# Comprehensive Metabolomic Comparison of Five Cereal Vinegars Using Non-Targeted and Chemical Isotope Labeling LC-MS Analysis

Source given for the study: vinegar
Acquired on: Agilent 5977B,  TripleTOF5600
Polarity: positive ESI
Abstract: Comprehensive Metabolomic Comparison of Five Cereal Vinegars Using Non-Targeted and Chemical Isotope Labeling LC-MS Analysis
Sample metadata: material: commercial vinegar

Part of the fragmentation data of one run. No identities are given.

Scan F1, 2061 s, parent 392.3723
{57.074[24]; 71.091[41]; 113.135[17]; 121.028[71]; 149.024[999]; 150.028[511]; 167.032[156]; 252.983[51]}

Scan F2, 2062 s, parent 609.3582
{463.316[35]; 609.352[999]}

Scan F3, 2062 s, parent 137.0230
{65.042[340]; 66.046[251]; 67.038[46]; 68.983[93]; 69.983[24]; 77.042[198]; 79.057[125]; 81.074[101]; 91.053[134]; 91.065[27]; 93.061[109]; 94.065[55]; 107.076[29]; 109.010[88]; 120.077[170]; 120.088[62]; 121.085[279]; 137.023[999]}

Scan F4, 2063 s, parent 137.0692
{51.023[154]; 55.063[320]; 65.041[999]; 66.042[788]; 68.982[671]; 77.038[473]; 80.048[96]; 81.064[97]; 93.059[312]; 94.061[783]; 94.893[420]; 110.014[621]; 121.080[829]; 122.079[476]}

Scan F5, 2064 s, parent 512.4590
{57.072[15]; 70.067[15]; 71.087[12]; 85.105[11]; 88.077[31]; 102.091[26]; 228.234[27]; 255.231[38]; 256.262[859]; 274.273[105]; 283.263[999]; 284.298[27]; 311.283[11]; 311.301[25]; 510.869[29]}

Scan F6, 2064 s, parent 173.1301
{55.035[258]; 59.989[154]; 60.997[272]; 69.046[433]; 70.054[83]; 71.062[999]; 76.021[823]; 88.012[140]; 90.901[521]; 103.029[202]; 129.030[56]; 155.064[62]; 157.078[125]; 158.062[250]; 158.079[156]; 171.063[130]}

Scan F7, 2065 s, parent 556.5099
{89.057[20]; 114.073[31]; 272.231[71]; 282.268[24]; 283.256[289]; 300.271[198]; 300.294[12]; 311.310[88]; 371.218[55]; 556.512[999]}

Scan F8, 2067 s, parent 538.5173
{81.074[6]; 88.076[6]; 147.063[6]; 227.205[14]; 230.237[10]; 256.263[190]; 265.018[18]; 274.272[47]; 281.023[8]; 281.048[25]; 283.026[8]; 283.044[13]; 283.060[15]; 309.284[181]; 338.316[12]; 338.347[15]; 417.030[42]; 538.517[999]}

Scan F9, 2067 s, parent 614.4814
{89.061[110]; 131.069[117]; 133.085[148]; 147.078[124]; 222.096[76]; 268.998[84]; 281.036[172]; 357.059[242]; 357.077[48]; 358.072[521]; 359.060[97]; 359.072[446]; 415.259[999]; 614.481[486]}

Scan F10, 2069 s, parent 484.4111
{101.072[999]; 227.204[550]; 228.232[398]; 246.234[413]; 255.242[315]; 256.264[211]; 283.262[443]; 284.285[111]}

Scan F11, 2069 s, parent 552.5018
{71.090[111]; 105.070[45]; 199.164[62]; 240.244[204]; 552.505[999]}

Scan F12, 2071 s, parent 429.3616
{55.059[18]; 57.073[22]; 69.073[32]; 83.087[33]; 95.085[20]; 97.102[35]; 109.103[17]; 121.101[24]; 135.118[35]; 149.131[23]; 163.148[20]; 226.212[18]; 240.231[18]; 296.330[28]; 303.303[165]; 321.313[285]; 337.275[18]; 338.341[999]}

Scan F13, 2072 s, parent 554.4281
{57.070[29]; 73.049[16]; 309.285[999]; 355.064[72]; 371.083[219]}

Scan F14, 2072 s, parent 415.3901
{55.060[93]; 91.058[85]; 97.103[70]; 119.087[999]; 125.135[80]; 163.144[46]; 226.208[54]; 254.255[57]; 303.301[125]; 338.337[755]}

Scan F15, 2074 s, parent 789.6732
{199.089[22]; 360.318[208]; 406.330[999]}

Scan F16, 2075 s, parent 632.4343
{111.084[37]; 157.080[37]; 185.081[78]; 213.113[439]; 264.257[27]; 283.253[34]; 313.280[63]; 341.165[128]; 342.773[45]; 359.171[88]; 407.322[38]; 423.321[39]; 441.319[380]; 458.696[29]; 469.353[999]; 597.393[266]; 597.416[60]; 632.442[339]}

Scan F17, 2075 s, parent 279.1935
{57.071[22]; 65.040[46]; 77.040[51]; 93.033[46]; 95.001[17]; 121.028[115]; 128.061[22]; 133.019[16]; 149.022[999]; 152.060[12]; 154.073[19]; 171.033[47]; 173.051[77]; 183.037[38]; 201.045[432]}

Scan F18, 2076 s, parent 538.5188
{73.047[49]; 148.070[70]; 207.029[21]; 222.073[43]; 250.986[68]; 256.263[242]; 281.047[410]; 283.028[97]; 283.048[566]; 309.273[304]; 328.972[131]; 417.026[59]; 505.100[97]; 538.513[999]}

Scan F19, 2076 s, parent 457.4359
{74.096[999]; 281.840[139]; 338.333[763]; 338.362[458]; 457.429[709]}

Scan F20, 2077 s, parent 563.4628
{125.056[46]; 153.062[25]; 181.041[85]; 184.877[83]; 191.102[112]; 209.115[999]; 237.111[865]; 293.168[580]; 507.419[367]; 563.461[804]}

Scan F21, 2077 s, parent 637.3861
{109.101[18]; 635.449[89]; 637.388[999]}

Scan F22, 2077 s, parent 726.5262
{91.052[24]; 119.088[197]; 129.053[17]; 135.082[9]; 267.252[25]; 395.300[30]; 413.325[111]; 453.366[87]; 467.368[99]; 547.375[93]; 547.410[56]; 681.439[131]; 681.473[599]; 726.527[999]}

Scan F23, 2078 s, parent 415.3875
{72.083[32]; 77.043[17]; 83.084[35]; 91.053[99]; 93.071[37]; 119.085[999]; 135.116[88]; 295.194[33]; 321.315[692]; 338.346[973]}

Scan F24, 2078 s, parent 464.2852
{80.950[92]; 283.272[99]; 360.326[723]; 406.321[999]; 406.338[353]}

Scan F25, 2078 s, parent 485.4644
{57.075[46]; 101.074[121]; 102.071[122]; 102.123[274]; 102.127[61]; 338.309[444]; 338.345[999]; 338.357[222]; 393.267[239]}

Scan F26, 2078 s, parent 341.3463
{57.075[51]; 69.073[112]; 71.083[57]; 77.043[178]; 91.051[129]; 91.060[291]; 152.059[999]; 152.078[334]; 165.069[695]; 215.031[99]; 228.088[715]; 229.036[870]; 247.056[638]; 265.059[165]; 283.089[228]}

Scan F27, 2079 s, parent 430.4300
{57.073[14]; 70.073[20]; 83.084[22]; 95.087[24]; 97.100[15]; 110.105[21]; 114.089[14]; 227.223[20]; 268.264[29]; 269.267[15]; 304.309[62]; 321.297[20]; 321.327[34]; 322.321[155]; 338.341[163]; 338.354[48]; 339.345[999]; 385.356[20]}

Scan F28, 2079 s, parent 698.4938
{81.080[53]; 119.087[312]; 133.064[45]; 207.040[85]; 311.288[139]; 413.337[500]; 425.322[122]; 425.339[41]; 547.368[92]; 547.406[46]; 551.515[370]; 681.437[129]; 681.461[617]; 681.483[999]; 681.508[360]}

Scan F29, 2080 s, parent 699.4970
{119.088[139]; 682.472[999]; 682.517[95]; 699.487[96]}

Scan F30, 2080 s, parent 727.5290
{111.046[25]; 119.085[221]; 120.090[107]; 413.337[126]; 414.316[39]; 414.353[39]; 454.355[20]; 548.423[34]; 552.535[34]; 681.461[90]; 681.482[37]; 682.477[902]; 727.526[999]}
